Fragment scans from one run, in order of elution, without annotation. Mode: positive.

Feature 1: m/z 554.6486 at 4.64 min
133.083; I=100
89.058; I=61
177.108; I=34
481.252; I=28
437.227; I=26
525.278; I=25
87.043; I=19
393.199; I=16
349.175; I=14
155.068; I=14
111.041; I=11
279.034; I=10
137.057; I=10
134.086; I=9
99.043; I=9
113.059; I=8
131.068; I=8
305.150; I=7
482.255; I=7
95.047; I=7
526.280; I=7
261.124; I=6

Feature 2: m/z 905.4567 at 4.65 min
491.239; I=100
735.356; I=69
905.457; I=42
326.164; I=37
227.098; I=33
736.358; I=32
492.243; I=29
570.280; I=16
245.123; I=16
471.213; I=15
740.383; I=14
217.129; I=14
268.159; I=14
265.149; I=9
415.226; I=8
737.360; I=7
387.231; I=7
473.228; I=6
327.166; I=6
741.387; I=6
199.103; I=6
641.316; I=5

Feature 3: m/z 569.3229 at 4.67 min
133.083; I=100
89.058; I=60
177.108; I=34
525.276; I=26
481.251; I=26
437.225; I=18
393.202; I=17
87.043; I=14
137.057; I=12
111.041; I=10
349.176; I=10
305.148; I=9
155.066; I=8
113.055; I=8
134.086; I=7
526.280; I=6
287.141; I=6
331.167; I=6
243.117; I=6
375.193; I=5
199.092; I=5
482.255; I=5

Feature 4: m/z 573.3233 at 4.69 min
133.083; I=100
89.058; I=62
177.108; I=33
525.275; I=27
481.249; I=23
569.301; I=19
437.223; I=18
87.043; I=16
137.056; I=13
393.201; I=13
113.057; I=12
349.176; I=11
134.087; I=10
526.278; I=10
155.065; I=9
327.194; I=7
570.301; I=7
482.251; I=6
305.153; I=6
175.093; I=6
239.144; I=6
144.073; I=6

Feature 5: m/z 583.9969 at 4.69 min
133.083; I=100
89.058; I=49
177.108; I=32
525.275; I=26
569.304; I=19
481.249; I=18
437.224; I=15
87.042; I=13
393.203; I=12
131.067; I=10
137.057; I=9
349.178; I=9
134.086; I=8
111.042; I=8
113.058; I=7
175.092; I=6
155.068; I=6
287.141; I=6
305.147; I=6
221.131; I=5
195.118; I=5
261.123; I=5

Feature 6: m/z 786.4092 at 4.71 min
786.409; I=100
468.197; I=100
469.201; I=21
450.187; I=16
466.182; I=15
306.148; I=14
144.099; I=13
84.079; I=11
121.098; I=6
189.160; I=5
470.203; I=5
451.192; I=4
246.127; I=3
149.129; I=3
784.428; I=3
467.187; I=2
145.099; I=2
161.128; I=2

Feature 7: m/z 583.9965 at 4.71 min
133.082; I=100
89.058; I=61
177.108; I=34
113.057; I=25
87.042; I=15
525.276; I=14
569.295; I=13
481.250; I=11
155.068; I=11
137.056; I=10
345.234; I=10
129.099; I=10
131.067; I=9
393.201; I=8
437.227; I=8
91.046; I=6
305.154; I=6
111.042; I=6
239.142; I=6
134.086; I=6
102.065; I=6
199.090; I=5

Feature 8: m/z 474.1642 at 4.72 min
279.032; I=100
237.023; I=42
261.022; I=27
219.013; I=24
321.043; I=17
280.036; I=15
121.098; I=10
201.002; I=9
389.029; I=8
255.034; I=7
335.054; I=6
189.161; I=6
187.144; I=5
212.998; I=5
347.020; I=5
161.130; I=4
177.005; I=4
119.082; I=4
189.005; I=4
145.096; I=4
255.208; I=4
297.046; I=4

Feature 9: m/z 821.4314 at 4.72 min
736.383; I=100
736.882; I=87
226.114; I=58
737.385; I=50
355.151; I=44
755.279; I=33
145.045; I=32
163.056; I=32
454.221; I=25
696.269; I=24
283.198; I=20
821.427; I=19
756.275; I=18
205.191; I=17
325.107; I=16
133.084; I=15
301.212; I=15
727.870; I=15
787.295; I=14
198.120; I=14
322.179; I=13
737.887; I=13

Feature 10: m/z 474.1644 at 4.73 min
279.032; I=100
237.022; I=42
219.012; I=21
261.021; I=21
321.041; I=15
389.027; I=11
201.000; I=9
189.159; I=9
280.034; I=9
255.034; I=7
335.054; I=7
121.098; I=5
158.993; I=5
307.027; I=5
297.040; I=4
119.085; I=4
159.114; I=4
194.994; I=3
213.001; I=3
255.207; I=3
107.082; I=3
281.034; I=3

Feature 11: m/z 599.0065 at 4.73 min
133.083; I=100
89.058; I=62
177.107; I=28
289.209; I=22
290.214; I=18
87.042; I=14
525.281; I=13
111.043; I=13
481.250; I=13
569.305; I=12
137.056; I=10
349.179; I=10
131.068; I=9
437.222; I=8
221.133; I=8
155.064; I=8
393.199; I=8
161.130; I=8
134.086; I=7
283.168; I=7
327.193; I=7
175.093; I=6

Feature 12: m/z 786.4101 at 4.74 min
786.410; I=100
468.197; I=85
144.099; I=22
469.202; I=17
306.146; I=16
450.189; I=14
133.083; I=13
466.181; I=10
84.080; I=10
121.099; I=5
177.108; I=5
89.057; I=5
189.160; I=5
481.250; I=4
470.201; I=4
437.227; I=4
393.197; I=4
467.185; I=3
451.195; I=3
304.128; I=3
305.150; I=3
288.138; I=3

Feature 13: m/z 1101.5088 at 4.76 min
147.062; I=100
309.111; I=77
271.236; I=49
129.052; I=46
273.091; I=29
145.046; I=29
163.056; I=29
325.105; I=22
255.080; I=12
272.239; I=12
310.114; I=12
85.027; I=10
417.291; I=9
127.036; I=8
149.129; I=8
215.174; I=8
471.159; I=8
163.144; I=7
148.065; I=7
161.129; I=6
177.160; I=6
175.144; I=5

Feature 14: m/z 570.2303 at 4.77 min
279.033; I=100
393.060; I=24
483.090; I=19
237.023; I=14
467.099; I=14
321.041; I=14
570.231; I=14
261.025; I=12
405.063; I=12
219.013; I=12
489.243; I=12
107.083; I=11
280.038; I=10
333.043; I=9
399.180; I=8
135.114; I=6
264.063; I=6
127.036; I=5
373.035; I=5
201.001; I=5
81.068; I=5
85.028; I=5

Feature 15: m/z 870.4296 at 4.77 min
870.429; I=100
442.323; I=77
124.110; I=61
443.326; I=24
460.331; I=24
444.333; I=10
461.336; I=8
125.112; I=7
238.138; I=6
554.200; I=6
145.046; I=4
445.250; I=4
392.146; I=4
127.037; I=4
445.341; I=4
283.195; I=3
424.310; I=3
133.084; I=3
96.079; I=3
255.206; I=2
121.098; I=2
231.044; I=2

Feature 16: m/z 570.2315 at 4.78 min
279.032; I=100
393.061; I=24
261.023; I=22
237.022; I=20
483.093; I=16
280.034; I=13
321.043; I=12
219.014; I=11
107.085; I=11
467.095; I=11
405.066; I=10
121.100; I=9
489.246; I=8
570.231; I=8
333.042; I=7
109.099; I=7
399.174; I=7
135.114; I=6
147.113; I=6
93.069; I=6
394.069; I=6
127.035; I=5

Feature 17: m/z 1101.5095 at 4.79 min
147.062; I=100
309.111; I=64
129.051; I=44
271.236; I=40
145.046; I=29
163.056; I=27
273.091; I=24
325.106; I=19
310.115; I=10
255.080; I=10
85.027; I=10
127.036; I=9
272.238; I=9
417.290; I=8
148.065; I=8
215.174; I=8
163.144; I=7
149.129; I=7
177.160; I=7
471.159; I=6
175.144; I=5
161.129; I=5

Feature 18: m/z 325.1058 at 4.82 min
137.057; I=100
85.027; I=26
145.048; I=26
127.036; I=22
97.027; I=15
163.057; I=8
115.039; I=5
177.048; I=5
138.060; I=4

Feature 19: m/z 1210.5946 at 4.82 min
1210.594; I=100
468.198; I=76
469.201; I=14
450.189; I=13
466.182; I=8
129.052; I=5
147.063; I=4
470.204; I=4
84.080; I=3
306.148; I=3
614.255; I=3
1064.533; I=3
144.098; I=3
451.191; I=2
271.236; I=2
85.027; I=2
467.186; I=2

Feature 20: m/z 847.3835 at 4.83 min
847.385; I=100
146.056; I=39
413.210; I=32
211.141; I=30
183.146; I=24
741.344; I=24
293.123; I=20
845.366; I=20
300.127; I=19
628.260; I=19
291.105; I=16
734.301; I=15
120.079; I=15
133.083; I=14
474.192; I=13
619.242; I=12
355.120; I=12
309.116; I=12
268.159; I=12
742.352; I=11
217.129; I=11
374.197; I=10

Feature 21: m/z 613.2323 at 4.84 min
279.033; I=100
321.042; I=29
389.031; I=28
261.022; I=23
335.057; I=15
467.062; I=15
237.021; I=13
280.037; I=12
407.040; I=12
219.012; I=10
489.243; I=9
271.237; I=8
347.020; I=8
85.028; I=7
297.044; I=6
145.047; I=6
129.051; I=6
363.052; I=5
121.099; I=5
215.174; I=4
107.083; I=4
390.032; I=4

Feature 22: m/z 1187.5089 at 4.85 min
249.055; I=100
147.062; I=82
271.236; I=72
231.045; I=60
309.112; I=57
145.046; I=53
395.110; I=45
129.052; I=39
411.106; I=35
359.090; I=34
127.036; I=33
105.016; I=30
273.091; I=27
377.100; I=25
213.035; I=24
255.081; I=21
393.095; I=21
341.080; I=19
237.071; I=15
163.057; I=15
417.292; I=15
272.241; I=14

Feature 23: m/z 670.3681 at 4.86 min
670.365; I=100
626.380; I=44
113.058; I=27
345.236; I=17
627.383; I=15
133.083; I=14
622.015; I=11
406.323; I=9
277.175; I=9
141.050; I=6
121.097; I=6
628.382; I=6
89.058; I=5
177.109; I=4
346.238; I=4
145.048; I=4
147.113; I=4
243.131; I=3
163.056; I=3
136.071; I=3
215.138; I=3
347.247; I=3

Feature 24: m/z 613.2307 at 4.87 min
279.033; I=100
321.042; I=26
389.029; I=20
261.024; I=15
335.059; I=12
237.024; I=12
219.013; I=12
85.027; I=11
467.062; I=11
489.243; I=9
271.235; I=8
129.053; I=8
109.099; I=8
407.043; I=7
297.040; I=7
347.021; I=7
145.045; I=7
121.098; I=6
280.037; I=6
149.130; I=5
127.035; I=5
161.131; I=5

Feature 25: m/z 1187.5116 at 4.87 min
249.055; I=100
147.062; I=98
271.236; I=71
145.047; I=63
231.046; I=59
309.112; I=58
395.110; I=46
129.052; I=45
359.091; I=35
411.105; I=33
127.036; I=32
273.091; I=28
105.016; I=27
255.081; I=26
377.100; I=21
393.096; I=20
213.036; I=20
341.080; I=16
272.241; I=16
163.057; I=15
237.071; I=15
85.027; I=14

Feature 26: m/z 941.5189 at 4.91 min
292.124; I=100
941.522; I=99
421.164; I=81
136.073; I=49
147.062; I=48
441.299; I=38
730.360; I=32
181.093; I=31
231.167; I=22
422.168; I=22
197.126; I=22
309.115; I=22
211.139; I=20
731.442; I=20
275.100; I=20
882.475; I=20
730.943; I=19
129.052; I=19
293.127; I=17
825.941; I=17
826.445; I=16
617.271; I=16

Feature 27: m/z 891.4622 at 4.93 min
475.214; I=100
725.407; I=99
583.313; I=80
227.098; I=67
331.154; I=58
726.409; I=49
707.392; I=46
326.166; I=45
626.342; I=45
230.109; I=45
296.192; I=42
395.258; I=36
584.317; I=33
197.127; I=26
708.397; I=25
476.215; I=25
397.240; I=22
455.256; I=21
298.172; I=21
199.104; I=18
430.222; I=18
169.129; I=18

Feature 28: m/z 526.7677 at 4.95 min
120.079; I=100
227.099; I=50
217.130; I=47
219.145; I=43
245.124; I=39
166.083; I=34
247.140; I=32
199.104; I=24
169.094; I=20
471.216; I=18
326.165; I=14
316.161; I=13
318.175; I=13
374.164; I=12
121.082; I=11
265.151; I=10
141.099; I=10
415.228; I=9
218.133; I=8
220.149; I=7
246.126; I=6
491.244; I=6

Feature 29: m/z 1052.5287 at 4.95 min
491.243; I=100
735.359; I=84
1052.529; I=63
736.363; I=38
326.166; I=35
492.246; I=27
227.099; I=25
806.395; I=24
570.284; I=19
562.294; I=17
471.217; I=17
887.452; I=16
245.125; I=13
217.130; I=12
318.176; I=11
807.401; I=11
316.161; I=10
737.367; I=9
534.299; I=9
415.228; I=9
247.140; I=9
888.456; I=9

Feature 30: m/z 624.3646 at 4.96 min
622.020; I=100
624.365; I=13
306.150; I=12
539.998; I=9
304.135; I=4
477.982; I=4
558.009; I=3
144.100; I=3
307.153; I=2
475.985; I=2

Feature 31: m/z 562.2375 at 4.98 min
279.033; I=100
467.099; I=27
405.065; I=23
393.064; I=21
261.024; I=18
237.023; I=16
321.045; I=15
489.241; I=11
280.038; I=10
219.013; I=10
562.239; I=9
135.114; I=8
121.097; I=8
406.071; I=8
147.114; I=7
109.100; I=7
377.070; I=6
347.061; I=6
93.068; I=6
129.052; I=6
203.020; I=6
271.238; I=6

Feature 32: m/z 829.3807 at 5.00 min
250.151; I=100
829.380; I=38
251.154; I=15
338.181; I=15
356.193; I=15
310.188; I=10
146.058; I=7
723.339; I=6
474.196; I=6
293.124; I=6
120.079; I=4
312.203; I=4
357.196; I=4
724.343; I=3
339.184; I=3
311.190; I=3
811.372; I=2
222.157; I=2
475.199; I=2
355.126; I=2
282.108; I=2
429.176; I=2

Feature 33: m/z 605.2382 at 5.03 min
279.035; I=100
321.045; I=27
389.035; I=25
261.024; I=20
237.025; I=15
335.060; I=12
467.065; I=10
280.039; I=10
219.015; I=10
271.238; I=8
407.043; I=8
129.052; I=7
489.244; I=7
347.023; I=5
85.027; I=5
297.046; I=4
390.037; I=4
109.100; I=4
363.055; I=4
161.130; I=3
345.046; I=3
107.084; I=3

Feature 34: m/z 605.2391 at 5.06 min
279.035; I=100
321.045; I=24
389.035; I=18
261.025; I=17
237.025; I=15
280.039; I=11
219.014; I=10
467.065; I=10
489.246; I=10
335.060; I=8
407.046; I=6
271.241; I=6
129.053; I=6
85.029; I=5
124.038; I=5
215.178; I=4
347.026; I=4
147.115; I=4
390.040; I=4
161.132; I=4
201.005; I=4
307.030; I=4

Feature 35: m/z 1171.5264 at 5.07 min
249.057; I=100
293.119; I=78
147.064; I=63
231.047; I=58
395.114; I=52
145.047; I=42
359.093; I=40
129.053; I=36
271.238; I=28
127.037; I=28
377.103; I=25
341.083; I=24
275.109; I=24
105.017; I=23
213.037; I=23
239.088; I=22
411.107; I=22
257.098; I=21
273.093; I=20
255.083; I=20
111.043; I=19
309.114; I=18

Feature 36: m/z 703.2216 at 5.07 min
231.167; I=100
199.179; I=100
136.074; I=82
292.126; I=82
227.172; I=76
86.096; I=68
647.336; I=56
127.036; I=45
421.172; I=40
518.290; I=34
258.104; I=31
183.148; I=30
181.094; I=28
648.334; I=28
111.041; I=27
231.048; I=26
129.053; I=26
211.142; I=26
145.047; I=24
169.131; I=21
390.234; I=20
293.122; I=19

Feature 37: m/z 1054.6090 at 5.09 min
1054.609; I=100
647.334; I=80
227.173; I=47
292.127; I=46
421.167; I=45
441.303; I=36
518.293; I=34
136.073; I=33
534.249; I=29
648.336; I=27
199.179; I=26
390.235; I=25
956.530; I=20
939.526; I=18
258.105; I=18
619.337; I=17
231.168; I=17
939.024; I=16
843.455; I=15
996.077; I=14
181.096; I=13
407.263; I=13

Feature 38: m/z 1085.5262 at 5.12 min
147.063; I=100
309.115; I=62
293.120; I=52
129.053; I=50
273.094; I=28
163.058; I=18
239.089; I=18
271.239; I=17
275.109; I=17
145.048; I=15
255.084; I=13
257.099; I=12
325.109; I=11
85.028; I=10
310.118; I=9
111.043; I=8
148.068; I=8
417.296; I=8
294.122; I=7
237.073; I=6
177.052; I=6
127.037; I=6

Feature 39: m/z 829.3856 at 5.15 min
250.152; I=100
829.385; I=67
338.184; I=18
251.155; I=14
356.193; I=13
723.345; I=11
312.204; I=9
146.059; I=8
293.126; I=8
310.188; I=7
474.198; I=5
120.079; I=5
724.347; I=5
811.372; I=5
339.186; I=5
357.196; I=5
429.178; I=4
446.205; I=4
137.070; I=3
282.108; I=3
812.375; I=3
309.118; I=3

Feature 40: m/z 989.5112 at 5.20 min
468.205; I=100
989.512; I=86
469.207; I=23
466.191; I=16
450.193; I=15
306.152; I=14
144.101; I=10
84.081; I=8
129.054; I=6
470.211; I=6
304.138; I=5
127.039; I=4
145.049; I=4
451.204; I=4
467.195; I=3
307.155; I=3
145.102; I=2
95.085; I=2
121.098; I=2
149.131; I=2
189.162; I=2
85.032; I=2

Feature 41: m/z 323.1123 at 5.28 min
177.054; I=100
145.028; I=90
149.058; I=18
117.031; I=16
178.057; I=10
85.031; I=9
137.050; I=9
145.057; I=6
146.031; I=5
127.040; I=4
118.038; I=4

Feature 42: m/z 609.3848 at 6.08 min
316.187; I=100
137.059; I=29
317.190; I=18
294.204; I=6

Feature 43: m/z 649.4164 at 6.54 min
342.203; I=100
330.203; I=55
343.206; I=20
337.104; I=18
331.206; I=14
338.110; I=6
137.060; I=4
344.208; I=3
339.110; I=3

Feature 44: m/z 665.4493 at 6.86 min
344.219; I=100
345.222; I=20
341.208; I=18
342.211; I=5

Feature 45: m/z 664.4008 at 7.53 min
664.399; I=100
309.277; I=14
622.031; I=13
661.451; I=13
133.087; I=12
661.402; I=10
569.307; I=5
184.070; I=5
662.451; I=5
525.289; I=4
662.378; I=4
134.090; I=4

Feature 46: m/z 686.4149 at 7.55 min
686.415; I=100
309.280; I=21
133.085; I=16
683.403; I=14
177.113; I=14
393.210; I=10
684.415; I=9
525.287; I=8
437.234; I=7
481.257; I=6

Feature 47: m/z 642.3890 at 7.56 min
642.387; I=100
309.278; I=18
639.387; I=9
481.251; I=9
133.083; I=7
639.880; I=6
640.379; I=6
498.761; I=6
305.152; I=5
89.059; I=5
501.255; I=5
525.291; I=5
498.232; I=4
310.279; I=4
135.118; I=4

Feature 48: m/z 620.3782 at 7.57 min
540.005; I=100
477.986; I=35
620.371; I=25
558.017; I=24
475.993; I=17
393.969; I=16
455.986; I=15
541.007; I=11
351.961; I=10
331.951; I=9
415.974; I=8
413.977; I=7
457.984; I=5
559.022; I=4
353.957; I=4
289.944; I=4
309.282; I=4
617.868; I=4
602.018; I=3
352.948; I=3
395.965; I=3
478.989; I=3

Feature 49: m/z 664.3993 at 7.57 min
664.401; I=100
622.031; I=30
661.390; I=22
309.279; I=17
133.088; I=11
661.894; I=11
481.263; I=8
662.388; I=8
569.315; I=7
89.060; I=7
309.247; I=6
525.276; I=6
177.111; I=5
310.285; I=5
393.209; I=5

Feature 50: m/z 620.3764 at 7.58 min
540.005; I=100
477.989; I=43
558.015; I=40
620.372; I=31
475.993; I=24
455.986; I=23
393.969; I=21
415.972; I=16
413.974; I=14
541.010; I=11
331.953; I=10
457.981; I=9
351.961; I=7
289.942; I=6
291.938; I=6
617.366; I=5
333.946; I=5
395.964; I=5
353.957; I=5
478.982; I=4
349.965; I=4
309.277; I=4

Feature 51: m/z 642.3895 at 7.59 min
642.389; I=100
309.281; I=26
184.074; I=12
89.060; I=11
639.879; I=11
639.387; I=8
481.255; I=8
639.424; I=8
155.071; I=7
640.417; I=7
133.091; I=7
310.284; I=7
251.082; I=6
185.076; I=5
307.262; I=5

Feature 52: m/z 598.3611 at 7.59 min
598.362; I=100
271.095; I=55
273.112; I=46
309.279; I=25
272.099; I=13
259.099; I=11
595.384; I=10
595.351; I=9
133.091; I=9
595.856; I=8
217.103; I=6
596.355; I=6
428.244; I=6
260.107; I=5
409.173; I=5
177.119; I=5
239.088; I=5
429.247; I=5

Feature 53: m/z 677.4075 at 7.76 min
184.073; I=100
307.263; I=14
674.439; I=11
133.085; I=8
309.279; I=7
675.441; I=6
185.077; I=5
525.285; I=5
177.110; I=4
437.233; I=4
569.311; I=4
89.060; I=3
613.340; I=3
675.378; I=3
263.231; I=3
124.998; I=2
305.161; I=2
481.261; I=2

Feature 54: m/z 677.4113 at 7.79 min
184.073; I=100
307.263; I=27
309.277; I=20
133.087; I=15
674.443; I=11
525.285; I=11
89.060; I=10
481.260; I=9
613.344; I=9
569.313; I=8
675.442; I=8
308.267; I=7
177.114; I=6
185.076; I=6
657.358; I=6
135.118; I=5
437.236; I=5
261.127; I=5
283.264; I=4
675.391; I=4
151.149; I=4
570.314; I=4

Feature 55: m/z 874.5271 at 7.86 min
874.519; I=100
307.264; I=71
133.086; I=34
309.277; I=30
871.507; I=19
308.268; I=18
872.015; I=15
89.060; I=14
177.112; I=14
872.518; I=10
481.260; I=9
437.237; I=8
525.292; I=7
569.315; I=6
349.182; I=6
310.284; I=6
393.209; I=6
873.019; I=4
263.239; I=4
137.060; I=3
289.255; I=3
109.102; I=3

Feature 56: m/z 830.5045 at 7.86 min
307.263; I=100
309.277; I=38
133.086; I=36
827.482; I=26
308.267; I=22
827.987; I=21
177.112; I=19
828.488; I=13
89.060; I=13
481.265; I=12
310.280; I=10
525.288; I=10
828.986; I=9
437.234; I=8
349.185; I=7
305.157; I=7
263.238; I=6
808.476; I=6
331.176; I=6
375.202; I=5
569.314; I=5
131.070; I=5

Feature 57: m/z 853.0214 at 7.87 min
307.264; I=100
309.279; I=55
133.086; I=44
850.002; I=22
177.112; I=21
308.267; I=21
849.497; I=19
89.060; I=19
850.502; I=15
525.287; I=13
310.284; I=11
597.490; I=11
437.235; I=11
481.261; I=10
569.318; I=8
349.182; I=8
851.003; I=7
375.201; I=7
305.157; I=7
613.340; I=7
851.506; I=6
393.210; I=6

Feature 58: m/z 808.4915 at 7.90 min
307.262; I=100
309.279; I=54
133.086; I=40
805.977; I=25
805.475; I=24
308.268; I=23
806.474; I=18
177.112; I=16
89.060; I=14
310.281; I=12
437.238; I=9
481.266; I=8
525.288; I=8
569.311; I=6
806.984; I=6
393.213; I=6
349.184; I=6
263.237; I=5
287.148; I=5
109.103; I=4
419.227; I=4
221.139; I=4

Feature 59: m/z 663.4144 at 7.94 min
309.279; I=100
283.264; I=48
133.086; I=31
525.285; I=26
89.060; I=24
481.263; I=21
569.314; I=21
310.284; I=18
177.112; I=17
437.236; I=17
613.343; I=14
570.323; I=12
284.268; I=10
393.207; I=10
307.264; I=9
526.285; I=8
657.365; I=8
87.046; I=7
349.184; I=7
481.345; I=6
243.119; I=6
646.352; I=6

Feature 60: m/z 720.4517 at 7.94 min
309.278; I=100
133.086; I=45
307.265; I=40
89.061; I=27
283.264; I=23
717.420; I=17
177.112; I=17
569.319; I=16
310.284; I=16
481.269; I=15
525.288; I=15
308.266; I=13
717.922; I=13
613.340; I=11
657.366; I=11
437.236; I=10
718.425; I=10
331.175; I=9
393.208; I=7
245.227; I=6
482.266; I=6
243.125; I=5

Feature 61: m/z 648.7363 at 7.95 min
309.280; I=100
283.265; I=51
133.086; I=43
525.288; I=36
569.315; I=32
481.262; I=26
613.345; I=21
310.282; I=21
89.061; I=18
437.234; I=18
177.112; I=16
284.268; I=13
307.260; I=12
526.289; I=10
393.212; I=9
349.185; I=9
481.352; I=9
570.314; I=8
507.279; I=8
144.077; I=8
87.046; I=7
482.265; I=7

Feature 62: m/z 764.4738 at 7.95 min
309.280; I=100
307.263; I=69
133.086; I=55
310.283; I=29
761.445; I=29
761.948; I=24
308.266; I=22
89.061; I=21
177.112; I=19
762.953; I=16
525.287; I=15
762.448; I=15
184.073; I=15
437.237; I=14
613.347; I=13
481.260; I=11
569.314; I=11
283.267; I=9
657.359; I=8
349.185; I=7
245.226; I=7
393.210; I=7

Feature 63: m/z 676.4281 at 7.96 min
309.278; I=100
133.086; I=39
283.263; I=32
310.282; I=24
307.264; I=19
481.265; I=19
525.292; I=19
569.314; I=18
177.112; I=15
89.061; I=15
613.346; I=11
673.394; I=10
437.237; I=9
393.208; I=8
657.367; I=7
284.267; I=6
526.287; I=6
184.074; I=6
287.146; I=5
311.283; I=5
668.359; I=4
144.072; I=4

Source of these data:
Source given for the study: food metagenome
Instrument: maXis
Study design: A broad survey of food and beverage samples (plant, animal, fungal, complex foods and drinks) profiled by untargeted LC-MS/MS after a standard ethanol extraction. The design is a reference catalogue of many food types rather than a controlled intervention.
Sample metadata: method: C18 reverse phase UHPLC, ESI positive, Bruker maXis impact HD; food category: food_source_plant; extract: ethanol-water (19:1); material: Pepper_hot_chili_raw; setting: solid material, frozen
Data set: GFOP - Food - Beverage - Data set 1
Keywords: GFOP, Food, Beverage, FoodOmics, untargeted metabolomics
